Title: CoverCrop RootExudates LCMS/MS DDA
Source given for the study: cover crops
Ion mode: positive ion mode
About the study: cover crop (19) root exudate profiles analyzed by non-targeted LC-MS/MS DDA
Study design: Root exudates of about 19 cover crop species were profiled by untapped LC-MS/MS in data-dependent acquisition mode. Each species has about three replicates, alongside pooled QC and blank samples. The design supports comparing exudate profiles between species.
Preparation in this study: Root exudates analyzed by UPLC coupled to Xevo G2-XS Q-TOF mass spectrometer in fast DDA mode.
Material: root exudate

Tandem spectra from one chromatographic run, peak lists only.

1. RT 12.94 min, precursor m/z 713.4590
107.0878 : 33; 117.0935 : 74
157.0523 : 39; 177.0274 : 35
219.2118 : 35; 258.1935 : 57
324.2175 : 48; 398.0443 : 56
398.0974 : 37; 417.3614 : 35
488.3132 : 37; 498.1729 : 33
510.3402 : 35; 544.4071 : 52
545.2573 : 37; 561.9540 : 35
641.6691 : 39; 670.9417 : 100
671.4405 : 37; 671.4622 : 35
683.4320 : 33

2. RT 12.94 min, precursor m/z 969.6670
335.2203 : 2; 556.7003 : 2
663.3720 : 3; 689.9550 : 2
791.0160 : 3; 792.4354 : 3
859.7816 : 4; 923.3356 : 2
969.6604 : 100

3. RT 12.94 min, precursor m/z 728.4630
260.2463 : 31; 299.1688 : 47
365.2132 : 100; 393.0822 : 45
454.0879 : 31; 469.3700 : 48
472.3327 : 41; 493.2660 : 34
529.2720 : 40; 599.4925 : 34
668.3682 : 31; 670.9131 : 31
678.9994 : 43; 715.6611 : 34
721.1349 : 45

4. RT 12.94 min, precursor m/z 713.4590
73.0337 : 9; 107.9621 : 6
294.2055 : 4; 336.1199 : 4
371.2551 : 5; 409.1780 : 6
411.3025 : 5; 488.3246 : 7
488.8291 : 5; 490.3914 : 5
516.9168 : 4; 527.3010 : 5
545.3352 : 5; 602.3591 : 5
640.4071 : 10; 667.4002 : 6
667.4200 : 4; 670.9537 : 4
678.5961 : 5; 713.4669 : 100

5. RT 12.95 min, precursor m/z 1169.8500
117.0909 : 63; 437.2263 : 56
562.1594 : 56; 674.8242 : 91
787.5635 : 59; 802.2020 : 56
836.5444 : 100; 894.8534 : 87
967.6085 : 66; 1085.9005 : 66
1086.3412 : 59; 1103.2249 : 72
1112.9237 : 59

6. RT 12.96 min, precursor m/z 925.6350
658.4151 : 38; 670.9380 : 37
687.3062 : 52; 791.4957 : 100
843.9727 : 35; 885.9890 : 46
895.9992 : 35; 897.6005 : 46
907.6703 : 38

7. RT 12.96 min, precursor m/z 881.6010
130.0979 : 3; 355.0569 : 3
482.2025 : 3; 537.1042 : 5
543.2400 : 4; 650.4130 : 3
806.4156 : 5; 836.5946 : 2
864.5547 : 3; 881.6011 : 100

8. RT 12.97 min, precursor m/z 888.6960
89.0668 : 13; 133.0885 : 6
156.1851 : 7; 293.6971 : 7
456.0320 : 6; 610.4639 : 6
669.9300 : 7; 744.0206 : 7
749.4567 : 6; 844.6664 : 8
848.5915 : 5; 860.5859 : 5
883.5452 : 5; 888.6942 : 100

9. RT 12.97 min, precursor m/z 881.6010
288.2987 : 6; 297.1444 : 7
396.3515 : 5; 402.2299 : 6
427.1355 : 7; 448.0155 : 10
508.4135 : 23; 566.8157 : 6
571.2207 : 16; 634.1229 : 8
636.4631 : 7; 643.3807 : 13
650.3509 : 7; 733.5393 : 6
790.9259 : 7; 830.9103 : 16
881.6108 : 100

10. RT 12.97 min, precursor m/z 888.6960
133.0907 : 100; 175.1318 : 23
199.1319 : 38; 369.2355 : 24
385.3595 : 26; 447.2115 : 66
477.2038 : 23; 586.5818 : 35
677.4006 : 26; 742.9214 : 21
821.6014 : 26; 843.4703 : 38
843.6436 : 22; 853.1853 : 22
873.2415 : 33

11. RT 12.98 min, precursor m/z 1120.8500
157.1224 : 3; 231.1659 : 5
273.2087 : 4; 321.2465 : 4
331.2339 : 3; 332.2486 : 3
538.3795 : 4; 559.9077 : 5
680.5250 : 9; 805.4851 : 3
951.6036 : 4; 972.4233 : 3
1033.3096 : 3; 1081.9913 : 3
1113.1804 : 3; 1117.0006 : 5
1120.8387 : 100

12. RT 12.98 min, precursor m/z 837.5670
113.1439 : 63; 321.2429 : 66
530.4019 : 98; 565.0707 : 44
579.1157 : 76; 622.3944 : 54
679.4852 : 56; 680.4288 : 61
713.1122 : 44; 756.9763 : 100
795.0354 : 49
